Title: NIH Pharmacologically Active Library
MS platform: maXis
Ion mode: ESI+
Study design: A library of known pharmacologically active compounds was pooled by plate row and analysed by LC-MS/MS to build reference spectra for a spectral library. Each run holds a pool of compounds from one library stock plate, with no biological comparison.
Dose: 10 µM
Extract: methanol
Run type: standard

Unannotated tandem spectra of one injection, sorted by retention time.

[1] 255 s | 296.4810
# mz	RA [%]
82.998	20
90.051	25
105.038	25
116.048	21
117.984	20
118.041	41
119.047	31
122.085	22
122.960	22
125.919	28
144.036	21
146.057	33
149.050	21
171.065	28
172.079	20
174.169	20
177.919	21
188.904	20
190.069	23
198.082	23
201.127	23
206.074	25
206.094	21
211.093	30
212.046	23
212.126	24
244.213	22
246.111	20
247.077	23
260.100	31
261.111	38
262.113	100
263.117	35
276.121	29
278.135	30
292.096	23

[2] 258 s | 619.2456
# mz	RA [%]
141.075	25
159.076	24
175.094	24
198.897	24
215.096	30
224.870	24
226.083	24
227.069	22
227.106	25
236.058	27
238.127	23
261.214	24
264.107	22
315.236	24
355.134	25
357.091	31
367.990	22
387.112	24
393.972	29
400.135	23
415.083	24
463.707	26
477.050	24
501.553	25
502.204	22
534.238	25
548.196	26
560.193	23
561.183	25
562.164	28
569.189	25
577.206	37
585.192	25
588.214	55
593.257	29
619.247	100

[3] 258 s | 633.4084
# mz	RA [%]
107.975	27
134.065	24
136.075	27
146.095	25
148.079	25
152.810	27
177.950	31
202.085	29
202.156	30
204.103	28
205.255	28
256.867	32
264.072	27
307.789	25
308.199	100
309.207	41
315.098	34
326.210	25
339.090	27
342.838	24
349.724	27
364.113	42
366.117	26
376.843	25
393.143	28
405.115	33
406.438	26
435.938	27
495.686	27
575.136	35
597.195	30
599.717	35
601.215	24
606.193	25
606.237	27
618.729	25

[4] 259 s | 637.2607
# mz	RA [%]
105.070	34
127.130	38
135.051	38
157.026	32
161.088	32
173.056	41
175.880	36
190.089	34
204.099	45
206.076	33
213.084	32
222.088	47
225.061	38
239.101	34
241.080	47
243.094	36
304.091	47
336.131	42
342.831	39
350.093	57
352.118	100
378.129	40
388.131	51
388.923	35
389.132	36
393.128	57
400.159	33
425.106	36
455.179	38
523.081	32
536.246	34
592.171	36
592.229	35
595.200	37
607.214	36
637.253	34

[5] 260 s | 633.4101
# mz	RA [%]
119.052	21
183.079	23
200.145	21
207.081	23
214.090	22
218.081	22
220.078	21
223.068	32
236.082	31
241.083	100
248.078	23
255.110	24
264.078	21
264.143	21
293.178	21
308.193	44
353.121	60
365.147	22
380.126	24
388.135	23
395.156	40
400.122	22
425.102	26
442.679	27
456.998	25
498.695	23
548.236	22
562.197	22
575.185	22
591.242	21
592.182	25
594.208	44
603.212	21
604.176	30
606.236	24
617.228	22

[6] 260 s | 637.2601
# mz	RA [%]
152.049	19
161.060	24
172.078	20
174.085	21
190.085	29
195.078	16
204.070	25
204.100	30
219.085	16
226.062	19
241.084	91
242.086	24
243.086	16
255.101	44
256.104	24
282.079	19
296.106	25
338.101	39
339.105	22
350.099	31
352.117	100
353.124	86
354.125	29
366.139	23
367.151	17
378.128	20
388.123	46
395.155	18
400.128	28
592.184	22
593.195	18
595.190	17
606.211	16
607.219	19
635.237	24
637.253	75

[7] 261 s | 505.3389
# mz	RA [%]
135.000	78
159.061	87
161.116	42
171.085	93
172.066	78
192.110	80
203.175	64
231.872	98
232.925	67
236.927	80
237.102	78
248.110	84
268.205	56
280.095	76
293.083	89
312.841	71
337.815	67
340.076	98
357.873	84
358.054	64
363.039	53
364.767	78
410.808	40
413.009	91
416.304	80
428.799	36
433.092	80
444.818	84
446.818	76
449.262	100
466.179	76
469.321	76
470.076	98
487.325	71
497.159	22

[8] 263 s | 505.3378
# mz	RA [%]
75.056	3
124.967	4
140.969	4
192.933	3
226.851	4
233.968	5
234.111	4
237.826	3
239.209	3
253.069	3
260.138	5
272.969	4
299.328	4
299.903	4
317.176	4
323.102	3
328.072	4
334.117	3
341.010	9
344.869	3
362.206	4
367.242	3
371.243	4
393.155	3
399.411	5
416.996	5
421.139	4
424.294	4
426.803	4
429.272	3
447.284	4
450.301	3
502.294	5
503.405	4
503.495	3
505.334	100

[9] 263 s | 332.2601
# mz	RA [%]
98.865	25
101.946	18
105.068	17
106.075	18
115.919	29
116.057	13
116.935	28
129.070	22
133.062	27
137.071	19
151.070	30
156.815	23
162.095	27
180.174	23
181.175	29
182.191	100
185.105	25
193.863	33
209.082	26
211.915	26
226.072	29
230.163	19
248.960	27
256.013	13
262.212	23
280.045	23
283.248	20
298.220	21
302.096	21
314.249	69
315.194	27
315.252	17
316.244	30
316.269	15
316.726	18
332.260	18

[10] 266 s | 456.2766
# mz	RA [%]
60.968	10
67.898	11
75.908	12
142.908	16
144.055	10
149.132	11
202.110	13
216.889	13
235.893	15
257.167	12
259.066	11
259.983	17
267.069	15
267.912	11
277.234	18
285.073	12
299.059	10
324.864	13
337.168	17
338.005	13
360.899	16
395.186	11
395.795	9
397.241	100
398.234	28
398.341	10
399.220	12
399.257	14
401.701	10
414.203	16
415.245	19
416.250	14
421.220	9
426.239	10
431.238	17
439.244	10

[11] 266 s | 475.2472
# mz	RA [%]
97.107	11
117.092	19
134.095	22
135.000	16
189.030	20
189.082	18
190.063	11
204.938	19
217.232	14
218.914	28
220.992	12
226.047	27
227.138	18
250.193	22
265.870	22
296.188	22
322.021	16
335.113	35
340.895	12
341.230	14
355.137	23
358.676	28
371.936	18
391.932	14
396.084	14
397.067	30
397.234	100
398.233	38
398.298	28
399.241	26
415.240	12
417.129	19
430.205	17
448.772	22
450.237	21
469.304	17

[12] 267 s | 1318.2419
# mz	RA [%]
372.102	15
373.789	19
394.857	17
397.151	14
397.234	100
398.237	45
399.226	18
415.247	24
416.254	29
431.172	12
452.880	19
471.782	13
524.817	16
528.874	13
529.872	16
530.234	12
556.985	18
570.771	15
575.145	16
586.089	14
625.470	16
643.755	14
660.405	27
677.014	15
714.756	12
810.757	13
822.651	13
843.926	13
897.953	13
927.513	12
943.982	46
944.955	12
946.025	20
947.005	12
1040.556	14
1196.568	15

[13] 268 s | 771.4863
# mz	RA [%]
397.234	100
398.238	25
399.237	4
415.242	18
416.249	6

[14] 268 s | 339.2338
# mz	RA [%]
69.880	50
73.040	50
109.099	60
123.070	57
125.025	51
131.087	84
133.059	53
136.119	55
141.075	56
142.074	47
142.091	62
145.100	100
147.105	50
147.122	56
149.057	53
153.967	62
161.129	74
167.082	57
170.111	50
171.080	79
171.114	57
173.138	50
183.114	72
185.138	70
187.114	56
187.153	52
188.237	54
197.098	72
197.122	47
198.128	47
211.107	47
213.154	50
223.153	54
264.201	56
265.188	52
280.015	68

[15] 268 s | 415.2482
# mz	RA [%]
101.920	31
109.099	30
116.059	32
119.050	30
119.929	32
133.104	34
135.053	32
144.919	33
147.116	57
159.119	32
160.119	37
161.132	30
163.143	32
171.121	30
175.149	36
177.099	43
184.804	32
185.131	32
185.159	34
186.139	39
201.096	30
231.134	52
257.150	29
264.897	34
269.197	33
293.234	32
303.225	30
313.207	29
321.226	46
322.236	59
330.970	36
339.230	97
342.017	30
352.129	38
357.242	43
397.236	100

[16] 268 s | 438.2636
# mz	RA [%]
106.075	2
125.090	2
147.116	2
187.149	2
339.237	2
397.233	100
398.235	25
399.248	3
400.769	2
415.246	24
416.241	8
417.243	4

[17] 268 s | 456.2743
# mz	RA [%]
133.101	10
135.120	14
135.843	12
137.057	12
143.084	15
149.133	11
156.093	10
159.111	11
161.136	11
227.021	11
227.078	14
229.114	10
246.089	11
250.886	10
250.940	12
257.138	10
333.735	12
339.232	29
340.229	15
344.684	12
363.153	11
365.194	12
376.156	10
377.173	10
380.880	12
383.141	13
383.168	11
397.233	100
398.232	13
399.244	12
413.197	14
415.252	16
423.233	12
431.201	22
449.226	15
450.226	15

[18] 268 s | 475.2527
# mz	RA [%]
66.032	9
77.069	13
83.049	13
135.120	15
145.101	21
148.029	17
161.136	12
191.096	8
211.107	13
217.116	16
244.014	15
249.058	12
256.016	15
272.200	11
291.131	9
333.189	11
339.228	10
355.224	9
384.033	14
389.207	14
395.178	8
396.065	15
397.233	100
398.238	49
399.235	12
399.249	16
400.234	12
401.203	10
401.830	12
415.244	23
416.250	12
431.193	14
431.268	10
440.246	9
442.195	10
459.210	10

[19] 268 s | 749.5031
# mz	RA [%]
133.104	6
135.116	13
147.116	6
157.097	8
159.122	8
161.134	7
171.117	8
180.105	5
183.117	6
187.068	5
187.150	7
189.164	5
201.163	17
205.122	7
217.117	6
219.134	8
230.885	6
231.139	15
234.111	5
236.808	5
239.142	7
247.136	5
257.153	14
264.726	5
293.222	9
297.187	7
303.206	5
311.231	8
321.220	17
323.230	8
339.231	100
340.233	21
357.238	42
358.246	13
375.149	5
375.252	14

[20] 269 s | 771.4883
# mz	RA [%]
397.234	100
398.237	29
399.238	4
415.243	16
416.246	6

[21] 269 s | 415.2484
# mz	RA [%]
95.957	24
119.084	24
121.098	28
129.097	26
131.083	46
135.117	100
139.073	42
141.074	23
150.130	24
159.117	40
161.131	97
171.113	42
173.128	25
177.091	69
183.121	24
185.133	25
189.093	40
199.151	28
205.124	27
212.144	34
213.159	30
227.179	31
243.139	29
279.169	25
280.351	31
293.223	64
294.086	26
303.206	43
322.229	33
339.231	97
340.232	30
357.242	97
365.162	39
397.234	68
398.246	28
415.243	26

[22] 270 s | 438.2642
# mz	RA [%]
107.083	3
161.133	4
340.229	3
395.182	2
397.234	100
398.235	29
399.238	4
415.245	24
416.248	7

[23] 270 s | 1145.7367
# mz	RA [%]
397.234	100
398.234	27
399.240	4
415.243	20
416.244	4
768.472	6
768.971	7
769.462	2
771.481	8
772.486	5

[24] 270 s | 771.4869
# mz	RA [%]
397.233	100
398.236	28
399.240	5
415.242	18
416.247	5

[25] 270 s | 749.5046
# mz	RA [%]
111.041	8
135.115	14
149.142	8
154.055	7
159.112	11
161.131	11
165.216	9
191.104	13
197.132	9
205.123	12
209.134	8
210.197	8
211.058	8
215.176	12
217.115	10
219.130	12
222.204	8
229.123	8
229.191	12
231.136	12
244.994	9
257.153	15
279.179	7
279.206	13
293.224	21
303.202	10
311.229	10
321.223	31
322.225	9
339.231	100
340.236	47
341.247	10
357.241	35
358.246	16
375.252	22
376.245	12

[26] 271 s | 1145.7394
# mz	RA [%]
105.851	3
126.980	3
279.974	3
280.108	4
283.734	3
293.795	3
345.671	3
374.829	3
396.817	3
397.035	4
397.232	100
397.841	3
398.177	3
398.236	32
399.237	4
404.242	3
415.241	31
416.245	12
417.272	3
486.867	3
562.726	4
578.654	3
708.322	3
710.081	3
711.116	3
733.480	3
768.480	6
768.968	5
769.963	3
770.438	3
771.470	15
772.452	6
772.487	6
773.488	5
789.532	4
1085.210	3

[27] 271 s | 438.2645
# mz	RA [%]
215.143	2
222.854	2
224.261	2
242.105	2
258.728	2
261.867	2
279.133	2
282.341	2
295.250	2
317.115	2
339.224	2
397.232	100
397.428	2
398.236	20
398.369	2
399.238	5
400.908	2
415.241	21
416.186	3
416.244	9
417.249	6
419.225	2

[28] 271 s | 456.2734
# mz	RA [%]
110.103	11
133.101	16
140.142	11
151.076	14
161.134	12
163.151	15
163.998	11
178.152	20
190.096	14
192.102	11
211.165	12
226.122	12
265.069	17
267.117	12
279.186	12
286.847	14
300.199	13
318.009	15
321.222	12
339.254	15
340.231	17
367.211	13
373.135	15
377.175	13
395.182	12
396.167	13
397.235	100
398.239	12
413.178	14
413.202	23
414.361	12
415.237	19
416.246	12
417.198	14
436.237	14
450.220	12

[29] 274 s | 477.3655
# mz	RA [%]
102.899	13
120.975	18
172.079	18
189.027	8
201.084	13
223.101	10
229.873	6
250.057	4
250.176	100
250.259	4
251.178	28
251.211	18
252.180	12
252.914	8
258.036	11
263.067	12
268.962	13
273.113	13
300.072	10
300.883	15
315.116	20
325.844	22
332.180	13
357.900	13
367.848	19
380.193	9
383.241	9
389.796	11
397.242	17
404.206	13
407.438	8
457.224	14
458.105	12
475.321	18

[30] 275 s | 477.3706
# mz	RA [%]
112.115	17
114.060	15
149.086	8
177.884	18
211.981	12
243.069	11
247.070	8
247.984	4
248.154	6
250.178	100
251.175	28
252.152	14
260.102	11
263.147	10
288.951	18
301.152	11
310.694	7
314.152	10
316.120	16
324.954	14
331.219	13
338.200	21
353.201	4
356.219	14
369.970	12
387.281	8
397.230	13
403.135	12
415.241	14
430.817	13
475.308	3

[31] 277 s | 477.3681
# mz	RA [%]
148.055	11
155.124	6
157.858	5
159.119	4
177.054	9
194.035	3
197.939	4
204.961	7
206.892	8
208.927	8
244.867	12
248.088	7
248.188	10
250.138	15
250.176	100
251.184	27
252.177	9
252.734	3
294.110	9
311.944	9
336.869	10
353.000	9
354.156	8
359.023	6
361.131	13
378.886	6
395.404	5
419.136	7
458.340	7
461.336	6
475.281	10

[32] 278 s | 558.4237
# mz	RA [%]
174.061	100
175.129	66
182.036	59
214.062	45
233.032	59
250.186	66
257.247	18
266.332	57
267.105	73
269.113	18
279.912	61
283.802	23
322.970	55
329.141	80
334.132	57
335.144	57
348.155	77
372.825	50
375.906	73
396.379	55
400.184	36
406.993	88
416.825	66
434.806	70
448.765	57
458.997	66
478.547	27
503.200	21

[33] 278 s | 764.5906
# mz	RA [%]
162.050	19
213.125	28
239.151	23
250.174	29
257.886	19
264.930	5
281.035	31
339.795	25
362.797	22
383.823	25
419.157	22
450.922	19
461.914	22
475.778	17
482.890	25
508.757	23
524.809	16
537.387	100
537.437	27
537.954	14
538.379	35
538.399	23
539.393	25
539.506	26
550.995	17
555.166	17
598.219	31
600.894	26
635.929	23
650.075	38
726.615	26

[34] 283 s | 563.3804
# mz	RA [%]
133.982	51
134.993	58
154.988	53
196.134	6
226.949	33
250.179	56
280.171	70
296.089	37
326.189	67
352.969	51
364.189	57
366.868	37
375.970	39
402.919	57
411.776	19
412.273	15
422.823	43
433.042	33
462.341	35
466.832	42
496.537	87
503.789	51
536.790	53
560.024	24
561.350	100
561.640	42

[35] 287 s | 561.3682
# mz	RA [%]
62.923	100
140.138	79
159.006	90
262.977	57
281.078	40
295.196	79
301.063	28
334.277	69
337.937	60
359.242	57
368.429	14
379.115	48
384.201	28
390.925	60
416.744	47
432.931	40
458.839	74
507.733	78
535.040	41
557.550	26
559.342	60
561.363	69

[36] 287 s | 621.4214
# mz	RA [%]
62.925	23
113.867	19
122.103	25
179.065	18
202.085	19
203.099	21
207.057	17
226.054	22
227.114	18
237.010	19
245.075	18
262.941	23
271.259	19
298.138	26
313.162	22
331.223	18
351.860	29
356.858	28
359.087	23
366.956	21
425.111	21
431.140	17
435.145	22
435.839	18
445.911	21
447.113	19
454.725	23
457.884	19
458.741	21
477.315	28
524.818	18
560.218	29
563.270	21
595.694	21
602.236	25
621.418	100

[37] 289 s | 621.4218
# mz	RA [%]
126.944	8
152.953	11
158.965	10
161.017	10
170.963	9
179.083	8
187.997	8
258.752	9
262.089	6
274.929	8
291.134	8
297.111	7
315.282	8
329.114	7
332.209	7
334.011	8
339.108	9
341.388	8
344.909	6
345.908	9
359.238	11
385.227	7
409.039	9
414.913	8
427.234	8
429.269	7
445.838	6
451.919	5
462.867	10
475.278	8
532.207	7
537.380	6
541.884	7
617.027	6
619.407	7
621.418	100

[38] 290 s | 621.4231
# mz	RA [%]
107.971	4
122.078	4
174.968	3
189.079	4
232.897	3
260.902	3
273.173	4
320.099	3
323.223	4
329.855	4
331.230	3
352.121	3
376.955	3
390.247	4
393.135	3
396.164	4
402.056	3
417.922	3
422.758	4
431.424	4
448.941	5
455.846	5
460.284	4
469.770	3
492.483	3
505.998	3
538.913	3
539.574	3
567.694	3
586.513	3
591.247	4
593.208	3
593.853	3
616.270	4
618.738	4
621.415	100

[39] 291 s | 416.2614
# mz	RA [%]
104.065	22
117.077	23
122.096	20
131.086	22
137.967	21
145.103	19
149.015	20
159.088	20
161.121	21
163.003	20
168.854	27
174.090	23
176.143	80
177.150	25
187.095	21
188.139	17
199.108	22
200.140	20
204.096	18
208.950	22
214.155	36
215.152	22
224.954	17
232.169	21
251.154	22
260.966	18
279.079	20
288.183	22
292.169	86
293.168	20
307.193	20
335.318	17
380.157	17
398.115	25
398.250	100
399.254	30

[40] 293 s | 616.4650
# mz	RA [%]
133.982	85
135.004	82
189.071	87
189.090	52
205.982	80
233.013	100
240.961	42
276.883	68
282.107	57
297.982	48
317.856	67
378.161	72
382.855	45
390.310	37
394.881	60
395.174	60
400.159	78
400.298	53
402.264	38
409.151	63
409.228	50
413.268	63
423.851	65
433.742	52
435.207	62
464.208	68
470.508	68
470.780	53
505.138	92
559.680	80
565.699	57
567.386	62
569.146	42
572.184	40
578.338	75
613.344	57
